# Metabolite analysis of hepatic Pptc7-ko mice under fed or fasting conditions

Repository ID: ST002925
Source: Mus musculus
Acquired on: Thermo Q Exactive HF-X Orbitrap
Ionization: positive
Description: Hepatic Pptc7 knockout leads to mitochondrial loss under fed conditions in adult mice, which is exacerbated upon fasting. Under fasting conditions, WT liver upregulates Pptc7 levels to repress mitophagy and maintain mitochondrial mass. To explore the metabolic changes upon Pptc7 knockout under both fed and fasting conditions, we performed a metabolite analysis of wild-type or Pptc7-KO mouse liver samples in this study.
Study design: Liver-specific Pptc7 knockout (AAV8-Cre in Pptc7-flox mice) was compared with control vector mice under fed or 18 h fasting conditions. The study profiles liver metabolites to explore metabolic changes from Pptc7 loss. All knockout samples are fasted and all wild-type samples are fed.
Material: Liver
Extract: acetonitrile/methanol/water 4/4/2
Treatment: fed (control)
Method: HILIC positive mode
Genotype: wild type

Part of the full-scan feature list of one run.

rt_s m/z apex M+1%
496 570.2821 2.8e5 35
497 156.9540 5.3e5 -
497 197.9804 3.0e5 -
498 100.1124 5.1e5 -
498 173.1646 3.0e5 -
498 74.0970 2.2e6 -
498 124.0869 1.3e6 8
498 526.3131 6.1e5 27
499 117.1023 5.0e5 -
500 282.1670 1.6e6 13
500 97.0764 3.8e5 -
501 157.1333 1.3e6 9
501 101.0712 1.0e6 -
501 107.9670 9.4e5 -
501 148.9932 7.5e5 -
501 240.1086 7.2e5 -
501 170.1285 7.2e5 -
501 85.0765 3.7e5 -
501 115.0867 3.0e6 6
501 294.1694 2.4e6 19
501 551.0029 1.2e6 90
501 156.1129 9.3e5 10
501 305.1602 6.3e5 16
501 112.1122 5.6e5 -
501 100.0872 4.1e5 -
501 262.0905 3.9e5 -
502 146.1173 4.6e5 -
502 332.2425 3.0e5 -
503 173.1282 1.4e6 9
503 293.0778 1.2e6 9
503 217.0920 1.0e6 -
503 772.7250 7.6e5 57
503 277.1004 7.0e5 19
503 258.0684 7.0e5 -
503 334.0542 6.8e5 -
503 192.0393 6.1e5 -
503 255.1184 4.0e5 -
503 718.0884 3.1e5 79
503 271.0959 3.1e5 -
503 318.0767 3.0e5 -
503 73.0766 3.0e5 -
503 416.0571 2.9e5 -
503 750.5205 1.6e6 41
503 192.1591 7.6e5 -
503 316.2112 5.1e5 -
503 340.0712 4.5e5 -
503 502.2791 4.1e5 31
504 200.0736 8.5e5 -
505 112.0871 9.4e5 -
505 140.1432 3.3e5 -
505 529.9796 2.1e6 70
505 177.1019 1.8e6 -
505 353.6551 3.4e5 64
506 173.0707 5.6e5 -
506 190.0972 4.0e5 -
506 138.0911 3.3e5 -
506 199.1563 3.4e5 -
507 162.1486 1.3e6 7
507 748.5416 8.1e5 53
507 132.1129 6.2e5 -
507 127.1230 3.0e5 -
507 194.1207 8.9e5 -
509 180.1492 3.5e5 -
510 179.0348 1.7e6 -
510 162.0084 8.8e5 -
510 434.3119 6.8e5 32
510 164.0067 3.9e5 -
510 342.3360 3.0e5 -
511 780.5501 2.6e6 -
511 804.5501 1.2e6 -
511 829.5533 7.6e5 -
511 844.5233 4.8e5 49
511 778.5342 3.1e5 51
511 175.1459 6.0e5 -
511 120.0808 3.6e5 -
512 265.1766 7.6e5 12
512 796.5233 5.5e5 44
512 146.0598 4.1e5 -
512 828.5499 1.6e6 -
512 159.0914 1.4e6 10
512 781.5536 1.3e6 -
512 613.2815 1.0e6 28
512 284.0984 8.6e5 11
512 152.0565 8.5e5 7
512 249.0606 7.5e5 -
512 805.5536 6.7e5 -
512 830.5630 5.5e5 -
512 253.2382 4.1e5 18
512 306.0804 4.1e5 -
512 820.5230 4.1e5 48
512 158.0836 3.7e5 -
512 268.1514 3.7e5 -
512 462.2664 3.7e5 28
512 480.2771 2.9e5 -
513 168.1493 2.1e6 10
513 98.0966 9.1e5 9
513 216.1203 6.8e5 -
513 194.1384 5.7e5 -
513 259.2383 5.0e5 -
514 101.0713 3.6e6 4
514 108.0810 8.8e5 -
515 139.0976 1.3e6 -
515 120.1020 1.2e6 -
515 234.1960 1.1e6 16
515 100.0872 7.9e5 -
515 114.1027 3.4e5 -
515 176.0655 3.7e6 7
515 293.0778 7.4e5 -
515 220.1805 6.0e5 -
515 277.1004 4.3e5 -
515 318.0769 3.2e5 -
515 140.1180 2.8e5 -
516 200.9964 1.2e6 -
516 334.0543 6.4e5 -
517 199.0009 3.1e6 -
519 199.9988 3.3e6 6
519 281.9515 4.5e5 -
519 241.0251 3.4e5 -
519 862.5527 4.5e5 40
519 659.4038 3.8e5 36
519 106.0459 3.6e5 -
521 158.1173 9.8e5 9
522 120.9663 5.9e5 -
522 216.1203 5.9e5 -
522 178.0893 3.2e5 -
522 74.0970 1.3e6 5
522 164.0737 4.2e5 -
524 147.0220 3.0e5 -
524 189.9696 3.4e5 -
526 329.0063 9.2e5 -
526 271.9723 4.6e5 -
526 288.0298 3.2e5 -
526 202.1182 3.1e5 -
527 189.1343 2.9e5 -
528 176.1278 3.9e5 -
528 280.9536 3.1e5 -
528 105.9959 2.8e5 -
529 207.0781 3.8e5 -
530 555.1968 3.6e5 -
530 85.0288 7.9e5 -
530 426.9869 6.8e5 -
530 180.0441 3.7e5 -
530 263.9845 3.4e5 24
530 508.9898 2.9e5 -
531 206.0771 3.4e6 -
531 247.0035 2.1e6 15
531 225.0290 5.5e5 -
531 278.9550 4.5e5 -
531 412.1246 4.4e5 -
531 371.1482 3.1e5 -
531 336.1385 6.5e5 18
531 173.0807 5.8e5 -
531 195.0625 4.3e5 -
531 270.1095 3.8e5 -
532 133.0317 1.7e6 6
532 194.0219 1.2e6 -
532 102.0375 6.9e5 -
532 130.0862 6.2e5 -
532 104.0531 5.6e5 -
533 282.1192 9.3e5 -
533 263.0310 6.7e5 -
533 265.1766 5.3e5 -
535 539.2196 3.7e5 17
536 124.0869 8.2e5 -
536 486.9956 3.2e5 -
538 430.3155 4.0e5 30
539 344.9839 2.5e6 -
539 103.0869 1.8e6 5
539 185.0210 8.4e5 -
539 249.0011 2.9e5 -
539 360.9577 2.9e5 -
540 128.9535 4.2e5 -
541 139.0177 1.1e6 -
541 180.9781 1.1e6 -
541 420.9698 9.6e5 14
541 206.0271 6.5e5 -
541 166.0545 6.2e5 -
541 199.0386 5.8e5 -
541 225.0716 5.1e5 13
541 502.9729 4.7e5 15
541 184.0026 3.2e5 -
541 307.0619 2.8e5 33
541 304.0074 1.2e6 -
541 338.9669 6.8e5 -
541 404.9924 5.7e5 -
541 124.0241 4.9e5 -
542 323.0394 9.2e5 -
542 322.9895 3.1e5 -
542 124.0757 3.7e5 -
544 202.1547 2.9e6 10
544 166.0835 2.2e6 7
544 379.9934 1.0e6 -
544 297.9905 9.1e5 13
544 143.1178 7.6e5 -
544 364.0158 7.3e5 -
544 126.0914 5.2e5 -
544 183.0612 4.1e5 -
544 282.0130 4.0e5 18
545 140.0016 3.0e6 -
545 200.0226 1.2e6 -
545 339.0170 1.1e6 -
545 154.0836 3.9e5 -
545 154.1336 3.2e5 -
545 190.1547 5.0e5 -
545 117.1024 4.0e5 -
545 230.1244 2.9e5 -
546 100.0872 8.7e5 -
546 152.0704 5.9e5 -
547 225.2069 7.0e5 -
547 148.0966 3.7e5 -
548 101.0713 1.5e6 6
548 241.0491 1.2e6 -
548 208.0747 5.1e5 -
548 298.3212 3.5e5 19
548 244.1110 9.2e5 13
548 202.0682 8.1e5 -
548 245.1492 4.7e5 -
548 160.1805 3.9e5 -
548 437.1922 3.7e5 -
548 439.4363 3.5e5 32
548 220.2217 2.8e5 -
549 157.0970 4.0e5 -
549 164.0560 3.4e5 -
549 144.0475 1.6e6 -
549 139.0977 2.9e5 -
551 780.5500 1.5e6 42
551 188.1100 1.3e6 -
551 828.5499 9.5e5 36
551 804.5497 7.8e5 46
551 262.2008 5.3e5 -
551 145.1080 4.9e5 -
551 830.5616 3.1e5 -
551 211.0994 1.4e6 -
551 541.5049 2.8e5 108
552 218.1495 8.0e5 -
552 251.1958 7.1e5 -
552 382.1901 3.9e5 -
552 184.0451 3.7e5 -
553 180.0863 9.0e5 -
553 120.0929 8.6e5 -
553 217.1655 4.5e5 -
553 686.1356 3.8e5 -
553 159.1125 3.6e5 -
553 247.1653 3.5e5 -
553 263.0846 3.1e5 -
553 118.4012 1.2e6 -
553 117.7727 1.1e6 -
553 162.0498 8.0e5 -
553 139.6631 6.3e5 -
553 140.4748 6.2e5 -
554 119.0833 2.5e6 -
554 216.0540 1.8e6 -
554 273.1208 1.2e6 -
554 298.0568 1.1e6 -
554 258.1439 7.1e5 -
554 200.0763 6.2e5 -
554 333.1325 5.4e5 -
554 157.5726 4.8e5 -
554 257.4130 4.1e5 -
554 279.0623 3.6e5 -
554 195.5989 3.6e5 -
554 374.0429 3.6e5 -
554 282.0794 3.4e5 -
554 114.0890 3.4e5 -
555 241.1029 6.0e5 -
555 275.0527 3.1e5 -
555 487.3594 2.8e5 -
556 167.0482 2.1e6 -
556 141.0650 1.8e6 -
556 263.0606 1.6e6 -
556 320.0646 1.3e6 13
556 402.2842 4.8e5 -
556 222.0707 3.2e5 -
557 104.0376 2.7e6 -
558 74.0970 2.9e6 -
558 277.1153 6.4e5 -
558 264.0623 3.3e5 -
559 279.0381 2.3e6 13
559 176.0106 2.0e6 6
559 116.0471 1.0e6 -
559 198.0968 4.2e5 -
559 220.5569 3.1e5 -
559 201.0631 2.9e5 -
560 258.1694 1.2e6 -
560 135.1206 8.4e5 -
560 94.0656 5.9e5 -
561 105.1043 2.5e6 9
561 79.9902 9.6e5 -
561 229.1542 4.8e5 -
562 244.0787 2.0e6 10
562 85.0288 6.3e5 -
562 383.1153 5.6e5 -
562 159.0649 3.3e5 -
563 104.3678 9.7e5 -
563 162.0758 9.3e5 10
563 103.8477 9.1e5 -
563 240.1201 8.2e5 -
563 219.0261 6.0e5 -
563 104.1627 3.6e5 -
563 443.3329 2.8e5 -
564 90.0917 1.4e6 -
564 202.0682 9.0e5 -
564 518.3205 3.5e5 -
564 495.1567 3.4e5 -
564 136.0755 1.4e6 12
564 167.1540 1.3e6 11
564 165.0542 1.2e6 -
564 123.0440 5.5e5 -
565 277.0887 3.3e5 -
566 138.0578 5.8e5 -
566 211.0119 5.5e5 -
566 541.5045 3.5e5 69
566 439.4361 3.1e5 30
567 437.1922 4.9e5 26
567 400.2685 4.8e5 -
567 74.0606 4.2e5 -
568 189.0866 3.6e6 7
568 130.0498 1.6e6 -
568 233.0504 6.2e5 -
568 170.0784 4.6e5 -
568 338.9667 3.8e5 -
568 171.0761 3.5e5 -
568 131.1178 2.8e5 -
569 262.9810 2.4e6 -
569 260.1487 2.0e6 13
569 122.0811 9.2e5 -
569 379.9933 5.1e5 -
569 84.0812 4.9e5 -
569 84.0448 4.0e5 -
569 172.0601 3.6e5 -
569 220.2217 3.5e5 -
569 202.9689 3.1e5 -
570 148.0965 8.1e5 -
570 111.0918 4.6e5 -
571 344.9839 9.2e5 -
571 319.1357 8.2e5 10
571 304.0073 5.5e5 -
571 420.9698 4.4e5 -
571 329.0063 2.9e5 -
571 426.9869 2.9e5 -
572 74.0970 2.5e6 7
572 100.0872 7.8e5 -
573 119.0815 3.8e5 -
573 106.0458 3.4e5 -
573 201.1958 4.6e5 -
576 186.9950 2.9e6 -
576 124.0869 1.0e6 -
576 113.1075 3.9e5 -
577 225.2069 1.2e6 -
577 115.1231 3.0e5 -
577 664.4560 1.4e6 -
577 268.9979 1.2e6 7
577 176.0106 3.5e5 -
577 318.2997 3.0e5 26
578 274.2735 9.1e5 -
578 144.1017 5.9e5 -
578 688.1551 3.7e5 -
579 128.9534 6.0e5 -
579 79.9902 4.7e5 -
580 124.0869 1.0e6 -
580 374.2529 3.7e5 -
581 276.1800 8.6e5 12
581 410.1042 3.5e5 -
582 288.2891 4.6e5 -
582 304.1020 3.4e5 -
582 220.0689 2.8e5 -
582 174.1234 2.0e6 8
582 455.1256 4.6e5 -
582 164.1279 4.4e5 -
583 497.1329 1.1e6 23
583 519.1151 6.1e5 20
584 148.0342 6.3e5 -
584 378.1322 1.3e6 14
585 138.0550 1.4e6 -
585 665.4592 3.4e5 -
585 400.1141 3.0e5 -
586 685.4345 9.6e5 45
586 147.0762 8.6e5 -
586 160.0340 1.3e6 6
586 157.0969 1.1e6 9
586 255.0647 6.0e5 -
586 277.0467 3.5e5 -
587 205.0251 3.3e6 -
587 134.0811 7.1e5 -
587 227.0069 6.4e5 -
587 778.5147 6.2e5 57
587 228.0862 5.5e5 12
587 244.2631 2.8e5 -
588 297.1440 2.9e6 14
588 218.1747 2.4e6 13
588 179.1176 3.9e5 -
590 721.5058 1.3e6 -
590 305.1202 8.5e5 14
590 111.0919 5.1e5 -
590 372.2375 3.6e5 23
590 155.0424 3.3e5 -
591 130.1590 4.8e5 -
591 122.0713 4.5e5 -
592 81.0452 8.1e5 -
592 95.0608 7.4e5 -
